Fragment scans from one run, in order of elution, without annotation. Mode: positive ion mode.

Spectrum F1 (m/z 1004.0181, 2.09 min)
692.848:8 720.675:6 747.413:8 762.608:5 772.255:6 790.318:6 822.862:6 832.154:11 853.726:7 867.271:6 880.003:17 900.226:7 940.330:13 943.994:100 944.198:9 944.980:13 945.023:19 945.923:5 964.721:24

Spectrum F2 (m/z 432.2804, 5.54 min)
125.092:28 158.902:30 207.069:46 216.841:48 225.063:33 225.111:38 228.106:28 231.100:36 238.898:37 249.154:33 251.090:81 251.119:28 252.074:48 261.129:32 272.890:29 280.948:37 294.911:35 309.097:31 311.191:30 315.152:38 319.059:42 319.994:56 323.009:35 323.113:29 325.156:42 327.030:34 329.833:36 331.213:30 355.261:28 369.083:42 376.155:28 378.124:29 406.149:52 415.302:28 430.236:29 432.282:100

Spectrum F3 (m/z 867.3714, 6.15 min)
437.198:7 438.191:3 453.168:100 454.171:37 455.168:13 456.166:3

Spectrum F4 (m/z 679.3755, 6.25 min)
96.129:11 135.079:19 156.984:10 157.083:14 180.100:13 235.131:11 238.855:10 263.160:9 299.132:10 307.008:10 311.156:8 341.203:12 344.291:9 358.205:8 360.145:8 367.142:14 401.998:9 409.131:8 417.135:8 428.514:11 437.192:100 438.197:47 445.933:8 447.075:13 453.152:8 472.415:12 493.264:10 496.308:12 530.109:8 585.951:19 597.303:8 597.998:10 599.233:10 608.921:8 662.215:9 676.429:10

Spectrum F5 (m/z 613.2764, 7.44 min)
95.083:7 142.968:9 182.894:9 201.055:8 210.066:7 226.889:8 286.308:8 291.148:7 301.140:52 302.142:11 307.238:7 308.884:7 319.181:9 320.966:7 329.223:8 331.255:8 333.145:8 333.220:9 333.243:21 334.213:7 335.126:100 335.215:21 335.252:14 336.131:31 337.136:10 337.169:8 338.130:7 342.873:7 349.058:7 351.249:8 377.054:9 377.215:7 379.246:9 411.052:8 535.330:8 610.287:8

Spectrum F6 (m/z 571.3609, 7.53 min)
81.098:9 121.046:12 133.082:10 133.860:9 135.078:11 147.955:10 149.023:74 173.077:11 177.109:9 194.084:9 201.046:13 205.086:27 206.096:15 249.145:12 255.943:9 270.123:9 277.216:10 279.157:37 286.991:10 290.182:19 290.968:13 291.230:13 293.173:15 293.211:24 293.249:13 297.243:10 301.142:100 301.219:9 302.143:24 319.223:14 331.036:9 338.170:9 383.243:9 393.179:10 449.378:13 479.141:11

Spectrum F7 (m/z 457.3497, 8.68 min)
95.083:10 104.008:10 125.925:13 135.080:11 137.095:8 142.954:13 145.034:6 149.098:10 177.085:12 181.051:11 187.108:11 189.082:9 195.002:9 195.218:6 228.224:10 240.271:7 265.267:8 276.991:9 321.165:13 329.220:9 332.126:9 343.219:6 355.202:8 365.127:7 378.290:8 413.332:6 413.397:8 414.298:10 417.818:8 419.367:8 428.708:6 448.211:10 454.497:9 455.517:6 455.806:9 457.349:100

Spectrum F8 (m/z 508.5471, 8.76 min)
90.088:9 101.057:10 109.063:8 124.935:8 139.111:11 142.092:8 145.063:9 174.072:11 181.903:8 193.099:10 195.135:8 195.174:9 202.104:11 214.171:10 256.261:8 258.282:8 270.309:11 280.169:10 282.319:9 283.135:9 284.287:20 286.315:10 287.156:8 294.174:8 314.182:9 325.234:10 340.209:10 347.426:13 351.241:9 361.232:10 371.187:10 443.288:11 461.318:10 504.200:9 505.355:9 508.546:100

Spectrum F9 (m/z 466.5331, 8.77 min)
90.977:5 109.964:10 116.087:7 135.112:8 147.095:6 149.025:6 157.016:6 177.093:6 191.124:9 195.068:5 222.112:6 225.136:7 227.195:6 238.152:5 255.243:7 267.125:6 268.062:7 271.078:4 271.114:6 284.069:9 287.237:7 287.274:6 293.203:6 302.092:8 305.244:4 307.130:9 321.250:7 331.289:5 349.106:5 373.304:5 385.305:5 405.373:8 405.873:4 439.192:6 464.367:5 466.534:100

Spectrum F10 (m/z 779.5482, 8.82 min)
99.114:12 124.999:12 146.983:12 178.113:15 184.073:42 185.080:16 249.142:12 275.207:18 281.112:11 291.233:11 319.181:11 322.271:11 324.680:19 334.336:12 358.194:15 383.251:11 417.241:11 427.277:11 431.288:11 431.325:12 437.220:13 437.307:15 443.292:11 453.394:13 478.397:11 559.184:14 596.993:13 601.494:11 605.544:17 606.542:16 634.576:14 667.643:14 681.230:11 683.619:14 775.436:12 779.545:100

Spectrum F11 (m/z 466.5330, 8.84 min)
94.047:9 109.100:11 112.090:16 119.086:10 123.117:11 123.950:11 132.100:9 135.117:9 147.076:13 165.070:11 165.159:9 168.010:8 170.999:11 183.117:10 184.070:8 185.066:8 202.209:10 212.878:9 215.033:8 217.052:8 223.168:9 225.019:15 242.277:11 270.107:11 274.123:8 295.236:8 305.258:11 325.282:9 326.157:9 332.180:11 345.266:8 363.279:9 376.255:9 406.366:8 449.226:11 466.535:100

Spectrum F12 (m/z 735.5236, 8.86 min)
86.097:5 98.982:4 143.006:3 184.074:100 185.077:14 227.057:4 337.107:3 346.349:3 382.003:4 735.525:21

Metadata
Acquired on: maXis
Run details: blank injection
Data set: Bicarbonate and Pseudomonas 3D
Keywords: 3D Microbial culture
Repository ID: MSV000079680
